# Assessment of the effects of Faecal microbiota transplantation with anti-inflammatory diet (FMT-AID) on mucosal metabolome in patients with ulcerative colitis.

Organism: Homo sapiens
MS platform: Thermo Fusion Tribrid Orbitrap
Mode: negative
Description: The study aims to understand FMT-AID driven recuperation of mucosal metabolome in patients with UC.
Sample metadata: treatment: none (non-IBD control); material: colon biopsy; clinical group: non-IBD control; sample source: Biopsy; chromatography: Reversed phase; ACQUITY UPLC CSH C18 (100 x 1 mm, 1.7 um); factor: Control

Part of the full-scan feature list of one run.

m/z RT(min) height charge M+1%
121.944 0.11 5.5e3 - -
167.035 0.14 4.6e3 - -
330.899 0.17 9.4e3 - -
138.860 0.17 7.7e3 - -
100.905 0.17 7.1e3 - -
111.045 0.17 5.3e3 - -
385.874 0.20 5.9e3 - -
174.926 0.23 1.8e4 - -
130.936 0.23 1.0e4 - -
403.879 0.23 9.6e3 - -
195.051 0.23 6.0e3 - -
116.072 0.23 5.9e3 - -
79.957 0.23 5.4e3 - -
129.936 0.26 9.2e4 - -
328.904 0.26 2.5e4 - -
336.891 0.26 1.1e4 - -
150.934 0.26 8.1e3 - -
90.997 0.26 7.6e3 - -
266.873 0.26 7.4e3 - -
169.051 0.26 6.9e3 - -
340.860 0.26 6.6e3 - -
314.874 0.26 5.9e3 - -
163.897 0.29 2.6e4 - -
119.907 0.29 1.8e4 - -
311.852 0.29 1.5e4 - -
257.857 0.29 1.4e4 - -
171.932 0.29 9.0e3 - -
152.925 0.29 8.5e3 - -
157.931 0.29 7.5e3 - -
202.072 0.29 6.7e3 - -
147.947 0.29 6.5e3 - -
121.904 0.29 6.3e3 - -
193.927 0.29 5.4e3 - -
320.864 0.29 5.1e3 - -
171.947 0.29 4.9e3 - -
166.059 0.29 4.9e3 - -
241.883 0.32 6.5e4 - -
208.935 0.32 2.6e4 - -
262.912 0.32 1.9e4 - -
377.844 0.32 1.3e4 - -
213.888 0.32 1.3e4 - -
433.872 0.32 1.1e4 - -
324.859 0.32 1.1e4 - -
379.821 0.32 9.3e3 - -
200.881 0.32 9.3e3 - -
396.891 0.32 8.5e3 - -
182.900 0.32 8.4e3 - -
136.894 0.32 8.0e3 - -
286.912 0.32 7.0e3 - -
176.934 0.32 6.8e3 - -
205.933 0.32 6.4e3 - -
194.046 0.32 4.7e3 - -
261.851 0.35 6.0e4 - -
353.896 0.35 4.4e4 - -
420.841 0.35 2.2e4 - -
237.930 0.35 2.2e4 - -
424.818 0.35 2.2e4 - -
143.935 0.35 1.5e4 - -
116.926 0.35 1.1e4 - -
154.975 0.35 1.1e4 - -
387.834 0.35 1.1e4 - -
278.853 0.35 7.9e3 - -
392.846 0.35 7.5e3 - -
307.896 0.35 7.3e3 - -
235.919 0.35 7.0e3 - -
445.832 0.35 6.6e3 - -
116.942 0.35 6.4e3 - -
392.870 0.35 6.1e3 - -
259.910 0.35 5.6e3 - -
220.849 0.35 5.2e3 - -
406.813 0.35 4.8e3 - -
307.891 0.38 4.2e4 - -
309.857 0.38 4.1e4 - -
356.831 0.38 3.2e4 - -
102.933 0.38 3.1e4 - -
329.839 0.38 1.6e4 - -
91.006 0.38 1.5e4 - -
116.914 0.38 1.2e4 - -
390.875 0.38 1.1e4 - -
116.932 0.38 1.0e4 - -
116.931 0.38 9.2e3 - -
194.906 0.38 8.8e3 - -
385.868 0.38 8.4e3 - -
306.859 0.38 8.2e3 - -
357.873 0.38 8.2e3 - -
343.906 0.38 7.4e3 - -
256.847 0.38 6.2e3 - -
191.936 0.38 4.9e3 - -
378.779 0.38 4.7e3 - -
114.934 0.41 9.1e4 - -
303.914 0.41 7.7e4 - -
352.854 0.41 7.2e4 - -
257.914 0.41 5.7e4 - -
118.927 0.41 5.3e4 - -
184.916 0.41 4.1e4 - -
371.901 0.41 3.9e4 - -
275.919 0.41 3.5e4 - -
91.014 0.41 2.9e4 - -
311.834 0.41 2.3e4 - -
98.939 0.41 1.3e4 - -
241.892 0.41 1.2e4 - -
350.858 0.41 9.3e3 - -
161.936 0.41 9.2e3 - -
158.893 0.41 8.4e3 - -
297.901 0.41 8.4e3 - -
262.851 0.41 8.1e3 - -
146.931 0.41 7.7e3 - -
219.845 0.41 7.3e3 - -
418.097 0.41 5.7e3 - -
174.887 0.41 5.5e3 - -
189.889 0.41 5.5e3 - -
160.935 0.44 8.8e4 - -
99.926 0.44 4.6e4 - -
134.895 0.44 4.0e4 - -
91.001 0.44 2.6e4 - -
145.923 0.44 2.4e4 - -
101.934 0.44 2.4e4 - -
159.939 0.44 2.1e4 - -
130.944 0.44 1.8e4 - -
113.926 0.44 1.4e4 - -
142.929 0.44 9.1e3 - -
168.030 0.44 6.9e3 - -
73.970 0.44 6.6e3 - -
197.902 0.47 7.0e4 - -
365.884 0.47 5.3e4 - -
246.887 0.47 5.1e4 - -
215.869 0.47 3.6e4 - -
229.874 0.47 3.4e4 - -
116.921 0.47 3.1e4 - -
291.884 0.47 3.0e4 - -
217.866 0.47 1.9e4 - -
337.889 0.47 9.6e3 - -
287.906 0.47 8.5e3 - -
224.921 0.47 7.1e3 - -
114.989 0.50 5.7e4 - -
264.927 0.50 3.5e4 - -
258.918 0.55 9.9e4 - -
446.902 0.55 8.9e4 - -
173.007 0.55 8.4e4 - -
384.935 0.58 8.5e4 - -
157.012 0.58 5.4e4 - -
158.970 0.58 5.1e4 - -
90.994 0.58 2.8e4 - -
91.005 0.58 2.4e4 - -
345.891 0.61 5.5e4 - -
143.035 0.67 1.2e5 - -
71.014 0.70 1.1e5 - -
275.055 0.70 1.0e5 - -
258.075 0.70 6.6e4 - -
190.998 0.70 4.2e4 - -
516.125 0.73 1.1e5 - -
228.028 0.73 9.9e4 - -
456.104 0.73 9.3e4 - -
139.001 0.73 8.2e4 - -
161.026 0.73 7.9e4 - -
161.936 0.73 7.8e4 - -
187.038 0.73 7.6e4 - -
290.946 0.73 6.4e4 - -
159.011 0.73 6.2e4 - -
83.014 0.73 5.5e4 - -
452.050 0.76 1.1e5 - -
115.021 0.76 9.7e4 - -
230.007 0.76 9.7e4 - -
346.055 0.76 8.9e4 - -
291.053 0.76 7.2e4 - -
258.039 0.76 7.0e4 - -
318.060 0.79 1.2e5 - -
220.943 0.79 1.1e5 - -
364.985 0.79 7.3e4 - -
334.095 0.79 7.1e4 - -
303.049 0.79 6.0e4 - -
523.077 0.79 5.6e4 - -
99.009 0.82 1.1e5 - -
314.993 0.82 8.5e4 - -
173.539 0.82 8.0e4 - -
398.886 0.82 6.7e4 - -
423.993 0.82 6.6e4 - -
259.031 0.82 5.1e4 - -
402.941 0.82 3.8e4 - -
103.004 0.82 3.8e4 - -
147.033 0.82 1.9e4 - -
383.047 0.85 1.1e5 - -
98.974 0.85 1.1e5 - -
365.049 0.85 1.1e5 - -
289.070 0.85 9.4e4 - -
500.126 0.85 9.2e4 - -
231.028 0.85 8.3e4 - -
390.081 0.85 5.2e4 - -
518.137 0.85 5.2e4 - -
149.045 0.85 5.0e4 - -
199.006 0.85 4.8e4 - -
467.081 0.85 4.4e4 - -
202.996 0.85 4.0e4 - -
439.049 0.85 3.4e4 - -
243.009 0.85 3.2e4 - -
421.039 0.85 3.2e4 - -
319.044 0.85 3.0e4 - -
538.119 0.85 2.4e4 - -
357.011 0.85 2.0e4 - -
196.951 0.88 1.0e5 - -
441.070 0.88 7.4e4 - -
361.018 0.88 6.8e4 - -
346.073 0.88 6.5e4 - -
379.029 0.88 5.8e4 - -
173.009 0.88 4.8e4 - -
161.063 0.88 4.7e4 - -
245.007 0.88 4.3e4 - -
250.973 0.88 4.2e4 - -
198.995 0.88 3.8e4 - -
329.005 0.88 3.4e4 - -
431.036 0.88 3.0e4 - -
549.063 0.88 2.8e4 - -
261.002 0.88 2.7e4 - -
408.080 0.88 1.9e4 - -
412.883 0.91 8.4e4 - -
270.986 0.91 8.0e4 - -
162.957 0.91 6.9e4 - -
364.945 0.91 6.4e4 - -
197.895 0.91 5.4e4 - -
408.047 0.91 5.3e4 - -
476.959 0.91 4.9e4 - -
124.991 0.91 4.9e4 - -
386.974 0.91 4.8e4 - -
424.966 0.91 4.5e4 - -
294.928 0.91 4.0e4 - -
552.954 0.91 3.5e4 - -
303.003 0.91 3.4e4 - -
198.969 0.91 3.3e4 - -
602.030 0.91 3.3e4 - -
167.837 0.91 3.0e4 - -
158.925 0.91 3.0e4 - -
194.901 0.91 2.7e4 - -
258.976 0.91 2.6e4 - -
181.900 0.91 2.3e4 - -
101.934 0.91 2.1e4 - -
145.924 0.91 2.1e4 - -
142.999 0.91 2.0e4 - -
138.890 0.91 2.0e4 - -
192.967 0.91 1.7e4 - -
489.042 0.93 1.2e5 - -
371.015 0.93 1.2e5 - -
314.906 0.93 1.2e5 - -
304.034 0.93 1.0e5 - -
110.976 0.93 9.6e4 - -
126.980 0.93 8.2e4 - -
388.065 0.93 8.0e4 - -
137.892 0.93 7.7e4 - -
290.088 0.93 7.5e4 - -
266.958 0.93 5.5e4 - -
152.002 0.93 5.3e4 - -
310.994 0.93 5.0e4 - -
378.960 0.93 4.2e4 - -
118.948 0.93 4.2e4 - -
473.047 0.93 4.1e4 - -
477.042 0.93 3.8e4 - -
199.032 0.93 3.5e4 - -
343.020 0.93 3.5e4 - -
533.068 0.93 3.5e4 - -
190.952 0.93 3.2e4 - -
310.985 0.93 3.2e4 - -
268.983 0.93 3.1e4 - -
178.940 0.93 3.0e4 - -
574.936 0.93 3.0e4 - -
492.932 0.93 2.9e4 - -
252.905 0.93 2.8e4 - -
617.030 0.93 2.6e4 - -
478.097 0.93 2.5e4 - -
606.085 0.93 2.4e4 - -
321.809 0.93 2.3e4 - -
80.983 0.93 2.0e4 - -
406.996 0.93 2.0e4 - -
484.987 0.93 2.0e4 - -
313.010 0.93 2.0e4 - -
396.888 0.93 1.8e4 - -
238.973 0.93 1.7e4 - -
466.976 0.93 1.6e4 - -
557.008 0.96 7.2e4 - -
496.987 0.96 7.2e4 - -
416.937 0.96 7.1e4 - -
326.065 0.96 6.7e4 - -
459.068 0.96 4.6e4 - -
417.021 0.96 4.4e4 - -
514.914 0.96 4.3e4 - -
140.996 0.96 4.0e4 - -
381.812 0.96 4.0e4 - -
356.990 0.96 3.9e4 - -
314.989 0.96 3.7e4 - -
560.080 0.96 3.0e4 - -
306.939 0.96 2.9e4 - -
298.911 0.96 2.7e4 - -
328.062 0.96 2.2e4 - -
496.003 0.96 2.1e4 - -
578.991 0.96 2.0e4 - -
180.991 0.96 2.0e4 - -
490.097 0.96 1.9e4 - -
154.869 0.96 1.9e4 - -
550.119 0.96 1.7e4 - -
526.998 0.96 1.6e4 - -
437.070 0.99 1.1e5 - -
294.999 0.99 1.0e5 - -
252.973 0.99 8.5e4 - -
303.012 0.99 6.8e4 - -
159.011 0.99 5.7e4 - -
363.034 0.99 5.5e4 - -
214.996 0.99 5.3e4 - -
199.007 0.99 5.1e4 - -
500.058 0.99 4.9e4 - -
133.017 0.99 4.8e4 - -
319.812 0.99 3.8e4 - -
154.975 0.99 3.8e4 - -
232.940 0.99 3.5e4 - -
343.052 0.99 3.1e4 - -
146.962 0.99 2.5e4 - -
143.970 0.99 2.0e4 - -
257.007 0.99 1.5e4 - -
133.017 1.02 8.4e4 - -
71.014 1.02 7.7e4 - -
133.011 1.02 6.1e4 - -
132.997 1.02 5.5e4 - -
325.041 1.02 4.6e4 - -
701.192 1.02 3.9e4 - -
221.903 1.02 3.6e4 - -
198.997 1.02 3.3e4 - -
355.005 1.02 2.2e4 - -
80.966 1.02 2.1e4 - -
400.942 1.02 1.9e4 - -
133.018 1.02 1.9e4 - -
337.078 1.05 8.2e4 - -
257.879 1.05 5.8e4 - -
211.001 1.05 4.7e4 - -
259.876 1.05 3.9e4 - -
246.047 1.05 1.7e4 - -
145.014 1.05 1.4e4 - -
125.001 1.08 1.0e5 - -
233.008 1.08 9.4e4 - -
136.028 1.08 6.6e4 - -
148.044 1.08 4.6e4 - -
391.065 1.08 2.6e4 - -
201.017 1.08 2.4e4 - -
380.003 1.08 2.1e4 - -
295.853 1.08 1.7e4 - -
288.120 1.11 7.6e4 - -
89.023 1.11 4.3e4 - -
198.971 1.11 3.6e4 - -
173.540 1.11 2.4e4 - -
448.087 1.11 2.3e4 - -
136.893 1.11 2.0e4 - -
608.151 1.11 1.9e4 - -
318.960 1.14 1.0e5 - -
316.981 1.14 6.9e4 - -
89.034 1.14 5.2e4 - -
200.934 1.14 3.4e4 - -
199.033 1.14 3.2e4 - -
167.012 1.14 2.6e4 - -
78.919 1.14 2.3e4 - -
271.827 1.14 2.1e4 - -
293.856 1.14 1.9e4 - -
318.978 1.14 1.9e4 - -
385.867 1.14 1.8e4 - -
213.017 1.14 1.5e4 - -
155.866 1.17 1.1e5 - -
152.996 1.17 1.1e5 - -
128.035 1.17 9.7e4 - -
221.835 1.17 7.9e4 - -
307.048 1.17 4.5e4 - -
245.810 1.17 4.0e4 - -
287.890 1.17 2.9e4 - -
80.917 1.17 2.0e4 - -
359.843 1.17 1.9e4 - -
325.863 1.17 1.8e4 - -
481.013 1.17 1.7e4 - -
132.923 1.17 1.7e4 - -
420.992 1.17 1.6e4 - -
258.957 1.20 4.1e4 - -
323.866 1.20 3.4e4 - -
281.020 1.20 2.1e4 - -
302.965 1.20 2.0e4 - -
361.840 1.20 1.8e4 - -
241.758 1.20 1.8e4 - -
199.009 1.20 1.8e4 - -
273.824 1.20 1.7e4 - -
160.030 1.23 4.5e4 - -
611.145 1.23 3.7e4 - -
351.034 1.23 3.3e4 - -
249.866 1.23 2.3e4 - -
361.877 1.23 2.1e4 - -
169.899 1.23 2.0e4 - -
162.842 1.23 1.8e4 - -
243.968 1.23 1.7e4 - -
411.056 1.23 1.6e4 - -
114.024 1.26 8.1e4 - -
217.883 1.26 5.0e4 - -
223.918 1.26 5.0e4 - -
157.863 1.26 3.9e4 - -
127.870 1.26 3.7e4 - -
152.023 1.26 3.7e4 - -
231.968 1.26 3.3e4 - -
126.998 1.26 3.3e4 - -
256.997 1.26 2.3e4 - -
318.997 1.26 2.2e4 - -
